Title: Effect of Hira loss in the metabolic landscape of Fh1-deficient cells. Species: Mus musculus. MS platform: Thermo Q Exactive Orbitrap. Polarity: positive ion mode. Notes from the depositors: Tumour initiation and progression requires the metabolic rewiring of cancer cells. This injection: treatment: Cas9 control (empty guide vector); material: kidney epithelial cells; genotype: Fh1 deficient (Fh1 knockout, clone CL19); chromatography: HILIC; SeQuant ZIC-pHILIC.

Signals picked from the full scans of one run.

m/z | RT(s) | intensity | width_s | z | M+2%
444.031 | 810 | 2.3e5 | 13 | - | -
380.857 | 810 | 2.1e5 | 13 | - | -
779.789 | 811 | 6.4e5 | 6 | - | -
779.882 | 811 | 4.2e5 | 12 | - | -
232.117 | 811 | 2.8e5 | 73 | - | -
243.158 | 813 | 1.0e6 | 12 | 2 | -
502.001 | 813 | 5.6e5 | 27 | - | -
659.668 | 813 | 3.7e5 | 8 | - | -
831.278 | 813 | 3.3e5 | 6 | - | -
188.092 | 813 | 2.2e5 | 22 | - | -
265.165 | 813 | 1.9e5 | 8 | - | -
255.097 | 814 | 1.6e6 | 15 | 1 | -
98.983 | 814 | 4.6e5 | 5 | - | -
484.975 | 814 | 3.1e5 | 22 | - | -
714.474 | 815 | 7.8e5 | 7 | - | -
170.081 | 815 | 2.1e5 | 16 | - | -
659.746 | 815 | 2.1e5 | 8 | - | -
714.642 | 816 | 9.6e5 | 8 | - | -
857.567 | 816 | 2.6e5 | 21 | - | -
336.147 | 816 | 1.9e5 | 16 | - | -
857.468 | 817 | 2.8e5 | 8 | - | -
714.557 | 818 | 9.3e5 | 8 | - | -
198.185 | 818 | 1.9e5 | 8 | - | -
830.859 | 818 | 1.9e5 | 5 | - | -
212.117 | 821 | 1.9e5 | 12 | - | -
823.593 | 822 | 3.4e5 | 30 | - | -
230.140 | 822 | 2.0e5 | 41 | - | -
706.509 | 823 | 4.7e5 | 7 | - | -
830.944 | 823 | 3.8e5 | 16 | - | -
138.066 | 823 | 2.3e5 | 30 | - | -
831.360 | 823 | 2.1e5 | 12 | - | -
212.176 | 823 | 2.1e5 | 21 | - | -
618.447 | 824 | 6.4e5 | 8 | - | -
137.115 | 824 | 2.5e5 | 16 | - | -
194.117 | 825 | 2.1e6 | 540 | - | -
88.076 | 825 | 1.9e6 | 8 | - | -
146.980 | 825 | 1.6e6 | 228 | - | -
142.086 | 825 | 5.7e5 | 136 | - | -
779.699 | 825 | 4.6e5 | 13 | - | -
174.992 | 825 | 4.2e5 | 241 | - | -
714.975 | 825 | 3.3e5 | 8 | - | -
779.334 | 825 | 2.8e5 | 7 | - | -
254.993 | 825 | 2.7e5 | 14 | - | -
172.133 | 825 | 2.3e5 | 6 | - | -
245.149 | 825 | 2.0e5 | 13 | - | -
114.091 | 827 | 1.5e6 | 28 | - | -
136.062 | 827 | 7.3e5 | 144 | - | -
226.107 | 827 | 3.1e5 | 202 | - | -
300.645 | 827 | 2.6e5 | 23 | - | -
190.050 | 827 | 2.4e5 | 25 | - | -
151.032 | 827 | 2.2e5 | 13 | - | -
240.142 | 827 | 2.0e5 | 18 | - | -
823.425 | 828 | 4.3e5 | 11 | - | -
275.258 | 828 | 2.7e5 | 55 | - | -
110.060 | 828 | 1.9e5 | 6 | - | -
618.198 | 829 | 1.2e6 | 22 | - | -
705.938 | 829 | 8.6e5 | 14 | - | -
706.653 | 829 | 3.1e5 | 9 | - | -
714.391 | 829 | 2.9e5 | 7 | - | -
212.121 | 829 | 2.3e5 | 19 | - | -
618.323 | 830 | 9.5e5 | 15 | - | -
714.474 | 830 | 6.0e5 | 9 | 3 | -
831.027 | 830 | 3.0e5 | 26 | - | -
713.220 | 830 | 2.2e5 | 9 | - | -
162.132 | 830 | 2.1e5 | 14 | - | -
779.789 | 831 | 2.7e5 | 14 | - | -
714.306 | 831 | 2.3e5 | 12 | - | -
706.224 | 833 | 9.0e5 | 20 | - | -
372.215 | 833 | 2.8e5 | 15 | - | -
486.280 | 833 | 2.7e5 | 67 | - | -
618.072 | 834 | 1.3e6 | 71 | - | -
144.102 | 834 | 7.6e5 | 14 | - | -
446.083 | 834 | 4.8e5 | 8 | - | -
316.161 | 834 | 2.4e5 | 28 | - | -
212.177 | 834 | 2.1e5 | 9 | - | -
635.189 | 835 | 1.1e6 | 7 | 1 | -
464.081 | 835 | 4.6e5 | 8 | - | -
213.094 | 836 | 1.5e6 | 15 | - | -
212.069 | 836 | 2.3e5 | 22 | - | -
156.102 | 837 | 2.2e5 | 11 | - | -
617.947 | 838 | 1.5e6 | 39 | - | -
714.557 | 838 | 3.9e5 | 12 | - | -
250.038 | 838 | 2.4e5 | 13 | - | -
779.606 | 840 | 4.3e5 | 15 | - | -
618.573 | 840 | 3.7e5 | 7 | - | -
706.796 | 840 | 2.3e5 | 25 | - | -
617.821 | 841 | 1.2e6 | 46 | - | -
831.195 | 841 | 4.8e5 | 13 | - | -
714.975 | 841 | 3.3e5 | 6 | - | -
706.367 | 842 | 5.9e5 | 13 | - | -
84.044 | 842 | 2.6e5 | 37 | - | -
240.134 | 842 | 1.9e5 | 12 | - | -
830.943 | 843 | 4.2e5 | 23 | - | -
706.080 | 844 | 1.2e6 | 16 | - | -
212.075 | 844 | 3.0e5 | 36 | - | -
483.991 | 844 | 2.0e5 | 15 | - | -
705.794 | 845 | 5.1e5 | 26 | - | -
767.180 | 845 | 2.6e5 | 11 | - | -
779.790 | 845 | 2.1e5 | 6 | - | -
216.632 | 847 | 1.3e6 | 12 | 2 | -
